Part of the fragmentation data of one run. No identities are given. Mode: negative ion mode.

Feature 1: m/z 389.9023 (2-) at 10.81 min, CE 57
78.9591	100
111.0199	92
216.6940	15
273.3944	16
282.3995	11
294.8955	24
302.6960	7
382.7516	27
478.7726	8
496.7858	9

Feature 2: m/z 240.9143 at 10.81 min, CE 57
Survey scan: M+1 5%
51.6451	5
78.9590	100
96.9695	21
104.2817	5
104.9159	5
117.7379	5

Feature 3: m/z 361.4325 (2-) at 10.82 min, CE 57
72.2317	6
78.9590	56
107.0362	11
134.0473	100
172.0862	6
338.8078	8
378.4261	8
384.8289	9
676.7551	7

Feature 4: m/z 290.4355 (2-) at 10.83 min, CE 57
65.9866	8
78.9591	100
104.5534	8
118.0756	7
219.4689	15
247.8590	10
302.7105	9
309.8125	7
344.8663	8
535.8739	9

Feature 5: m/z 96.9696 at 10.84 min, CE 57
78.9590	100
96.9696	13

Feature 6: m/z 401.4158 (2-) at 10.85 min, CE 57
78.9590	43
107.0364	10
134.0472	100
135.0506	3
306.4105	12
315.4145	5
366.7565	3
382.7530	18
478.7727	11
496.7834	7

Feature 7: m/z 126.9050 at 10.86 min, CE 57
80.0228	1
126.9050	100

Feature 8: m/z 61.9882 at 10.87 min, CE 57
61.9882	100

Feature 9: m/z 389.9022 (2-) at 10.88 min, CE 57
78.9590	100
110.0359	8
111.0200	73
216.6951	15
273.3947	6
282.3997	8
294.8958	15
382.7510	29
400.7638	9
478.7717	9

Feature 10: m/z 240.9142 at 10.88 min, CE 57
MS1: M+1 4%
69.7156	5
78.9591	100
96.9695	19
144.9591	5

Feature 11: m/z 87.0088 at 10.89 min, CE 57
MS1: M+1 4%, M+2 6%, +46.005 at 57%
70.1543	82
87.0086	100

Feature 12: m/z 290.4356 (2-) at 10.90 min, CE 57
51.8409	8
78.9590	100
81.3346	9
85.5559	8
85.9197	9
99.4344	8
118.0807	10
172.5545	8

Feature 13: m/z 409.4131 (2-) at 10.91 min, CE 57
71.1647	6
78.9591	100
204.6478	6
314.4073	78
435.8171	8
448.9359	7
458.7878	7
481.0312	6
637.4493	7

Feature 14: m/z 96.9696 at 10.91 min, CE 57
78.9590	100
96.9696	12

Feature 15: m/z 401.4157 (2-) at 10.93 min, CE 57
78.9591	58
107.0362	9
134.0471	100
188.9222	3
306.4107	13
315.4157	8
382.7503	14
478.7739	11
496.7830	10
773.2073	3

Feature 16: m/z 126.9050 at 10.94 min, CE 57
83.9922	1
97.9067	1
117.0328	1
126.9050	100

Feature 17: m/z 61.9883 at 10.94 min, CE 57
58.9091	1
61.9882	100

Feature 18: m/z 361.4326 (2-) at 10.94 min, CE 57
65.0139	6
78.9590	36
83.7946	6
92.9402	7
94.7181	6
107.0360	9
119.7287	6
134.0469	100
225.5163	6
568.3859	6

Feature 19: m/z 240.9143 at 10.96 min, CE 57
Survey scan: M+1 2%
64.0792	5
78.9590	100
87.9252	5
96.9698	15
104.9124	5
126.9189	5

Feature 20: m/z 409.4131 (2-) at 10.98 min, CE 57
68.7535	6
78.9591	100
101.6717	6
179.9811	6
217.8434	18
302.7109	7
314.4069	66
314.9058	9
435.8256	9
721.8704	6

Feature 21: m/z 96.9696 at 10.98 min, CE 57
78.9590	100
96.9696	12

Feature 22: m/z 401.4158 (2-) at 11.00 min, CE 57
78.9591	49
107.0364	9
134.0471	100
306.4103	9
331.4074	6
382.7495	21
392.6973	5
428.0356	4
478.7733	11
496.7841	6

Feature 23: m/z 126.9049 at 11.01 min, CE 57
102.8987	1
107.9796	1
126.9049	100

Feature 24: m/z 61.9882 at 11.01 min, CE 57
61.9882	100

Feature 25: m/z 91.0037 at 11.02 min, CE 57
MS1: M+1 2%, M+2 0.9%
61.0113	73
62.9902	100
79.0310	96
80.0289	81

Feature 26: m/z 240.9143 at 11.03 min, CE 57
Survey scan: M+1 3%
54.7570	4
75.4309	5
78.9591	100
83.3500	5
96.9695	21
107.6668	5
134.7561	5
220.5820	7
223.2489	5

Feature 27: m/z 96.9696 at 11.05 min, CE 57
78.9590	100
96.9696	12

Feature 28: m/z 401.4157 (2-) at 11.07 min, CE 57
75.8034	7
78.9591	46
107.0364	10
134.0472	100
306.4104	8
331.4103	7
382.7518	16
478.7728	8
496.7853	8
736.4003	7

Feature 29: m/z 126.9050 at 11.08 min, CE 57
126.8825	1
126.9049	100
126.9319	1

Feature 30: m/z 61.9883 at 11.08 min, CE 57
61.9882	100

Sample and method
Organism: Homo sapiens
Mass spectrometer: Thermo Q Exactive HF hybrid Orbitrap
Preparation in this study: Cells washed in PBS, scraped, extracted in ice-cold methanol with internal lipid standards; HILIC metabolomics and lipidomics on Q Exactive HF, positive and negative mode separately, full MS-ddMS2.
Sample: strain: A549; treatment: mock infection (DMEM only); time: 4 days; material: A549 cells; genotype: Human
Project: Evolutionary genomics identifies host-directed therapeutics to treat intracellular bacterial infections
